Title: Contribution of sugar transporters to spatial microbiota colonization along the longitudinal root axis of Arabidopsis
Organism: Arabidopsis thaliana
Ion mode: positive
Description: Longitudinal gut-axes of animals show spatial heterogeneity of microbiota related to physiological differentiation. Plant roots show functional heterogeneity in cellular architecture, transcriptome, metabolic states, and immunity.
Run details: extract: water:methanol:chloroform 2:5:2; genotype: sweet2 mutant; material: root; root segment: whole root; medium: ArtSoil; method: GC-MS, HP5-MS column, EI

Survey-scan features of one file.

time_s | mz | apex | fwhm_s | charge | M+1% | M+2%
811 | 393.2 | 7.0e3 | 4 | - | - | -
811 | 306.1 | 5.0e3 | 2 | - | - | -
811 | 322.1 | 4.3e3 | 2 | 1 | 29 | 19
811 | 379.1 | 2.8e3 | 2 | 1 | 33 | 18
811 | 421.2 | 2.8e3 | 2 | - | - | -
811 | 222.0 | 2.7e3 | 2 | - | - | -
811 | 511.3 | 4.3e3 | 2 | - | - | -
811 | 266.0 | 2.6e3 | 2 | - | - | -
812 | 315.1 | 1.2e4 | 2 | 1 | 31 | -
812 | 225.0 | 2.6e3 | 2 | - | - | -
812 | 389.1 | 2.3e3 | 1 | 1 | 31 | 23
812 | 370.1 | 8.8e3 | 1 | 1 | 25 | 18
812 | 211.0 | 8.1e3 | 3 | - | - | -
812 | 445.2 | 8.0e3 | 2 | 1 | 41 | 23
812 | 256.1 | 5.1e3 | 2 | - | - | -
812 | 387.1 | 4.7e3 | 2 | 1 | 36 | -
812 | 328.1 | 3.6e3 | 2 | - | - | -
812 | 241.0 | 3.4e3 | 4 | - | - | -
812 | 373.1 | 3.1e3 | 2 | 1 | 38 | 20
812 | 314.0 | 2.5e3 | 2 | - | - | -
812 | 285.0 | 2.5e3 | 2 | - | - | -
813 | 87.0 | 4.2e3 | 4 | - | - | -
813 | 302.1 | 1.9e4 | 2 | - | - | -
813 | 392.2 | 1.7e4 | 2 | - | - | -
813 | 89.0 | 1.1e4 | 3 | - | - | -
813 | 276.1 | 8.3e3 | 2 | - | - | -
813 | 303.1 | 7.4e3 | 2 | - | - | -
813 | 90.0 | 4.0e3 | 2 | - | - | -
813 | 329.1 | 3.5e3 | 2 | - | - | -
813 | 304.1 | 3.3e3 | 2 | - | - | -
813 | 184.0 | 3.2e3 | 4 | - | - | -
813 | 161.0 | 3.0e3 | 3 | - | - | -
813 | 77.0 | 1.9e4 | 4 | - | - | -
813 | 72.1 | 1.9e4 | 2 | - | - | -
813 | 244.1 | 1.7e4 | 2 | - | - | -
813 | 228.1 | 1.7e4 | 2 | - | - | -
813 | 101.0 | 1.7e4 | 4 | - | - | -
813 | 146.1 | 1.6e4 | 2 | - | - | -
813 | 83.1 | 1.5e4 | 2 | - | - | -
813 | 272.1 | 1.4e4 | 2 | - | - | -
813 | 140.0 | 1.3e4 | 2 | - | - | -
813 | 172.1 | 1.2e4 | 2 | - | - | -
813 | 154.1 | 1.1e4 | 2 | - | - | -
813 | 112.0 | 1.1e4 | 2 | - | - | -
813 | 144.0 | 1.0e4 | 2 | - | - | -
813 | 61.0 | 8.1e3 | 2 | - | - | -
813 | 86.0 | 7.3e3 | 2 | - | - | -
813 | 202.1 | 7.1e3 | 2 | - | - | -
813 | 174.1 | 6.3e3 | 2 | - | - | -
813 | 98.0 | 5.5e3 | 2 | - | - | -
813 | 167.0 | 5.4e3 | 2 | - | - | -
813 | 214.1 | 5.4e3 | 2 | - | - | -
813 | 183.0 | 5.3e3 | 2 | - | - | -
813 | 70.0 | 5.3e3 | 2 | - | - | -
813 | 213.1 | 4.8e3 | 2 | - | - | -
813 | 200.0 | 4.6e3 | 2 | - | - | -
813 | 118.0 | 4.4e3 | 3 | - | - | -
813 | 160.0 | 4.2e3 | 2 | - | - | -
813 | 71.0 | 3.7e3 | 3 | - | - | -
813 | 186.0 | 2.8e3 | 2 | - | - | -
813 | 240.1 | 2.5e3 | 2 | - | - | -
813 | 176.0 | 2.4e3 | 2 | - | - | -
813 | 82.0 | 2.3e3 | 3 | - | - | -
813 | 88.0 | 2.2e3 | 3 | - | - | -
813 | 168.0 | 2.1e3 | 3 | - | - | -
814 | 216.1 | 1.9e4 | 1 | - | - | -
814 | 344.2 | 1.3e4 | 2 | - | - | -
814 | 258.1 | 1.3e4 | 2 | - | - | -
814 | 113.0 | 1.3e4 | 3 | - | - | -
814 | 173.1 | 1.2e4 | 2 | - | - | -
814 | 84.0 | 1.2e4 | 2 | - | - | -
814 | 291.1 | 9.7e3 | 3 | - | - | -
814 | 102.0 | 7.2e3 | 3 | - | - | -
814 | 141.0 | 5.4e3 | 3 | - | - | -
814 | 85.0 | 5.3e3 | 3 | - | - | -
814 | 212.1 | 3.4e3 | 3 | - | - | -
814 | 162.1 | 3.3e3 | 2 | - | - | -
814 | 239.0 | 2.6e3 | 3 | - | - | -
814 | 249.1 | 2.3e3 | 2 | - | - | -
814 | 223.0 | 2.3e3 | 2 | - | - | -
814 | 260.0 | 2.2e3 | 2 | - | - | -
814 | 134.0 | 1.0e4 | 3 | - | - | -
814 | 135.0 | 5.7e3 | 3 | - | - | -
814 | 153.1 | 4.6e3 | 3 | - | - | -
814 | 190.0 | 4.4e3 | 3 | - | - | -
814 | 151.0 | 3.3e3 | 3 | - | - | -
814 | 91.0 | 2.9e3 | 3 | - | - | -
814 | 231.1 | 1.3e4 | 2 | - | - | -
814 | 221.1 | 1.2e4 | 2 | - | - | -
814 | 159.1 | 8.2e3 | 3 | - | - | -
814 | 99.0 | 5.4e3 | 3 | - | - | -
814 | 201.0 | 2.9e3 | 3 | - | - | -
814 | 143.0 | 1.6e4 | 2 | - | - | -
814 | 243.1 | 1.5e4 | 2 | - | - | -
814 | 163.0 | 8.4e3 | 2 | 1 | 17 | 19
814 | 215.1 | 6.5e3 | 2 | - | - | -
814 | 119.0 | 5.5e3 | 3 | - | - | -
814 | 177.1 | 4.6e3 | 2 | - | - | -
814 | 105.0 | 4.1e3 | 5 | - | - | -
814 | 81.0 | 4.0e3 | 2 | - | - | -
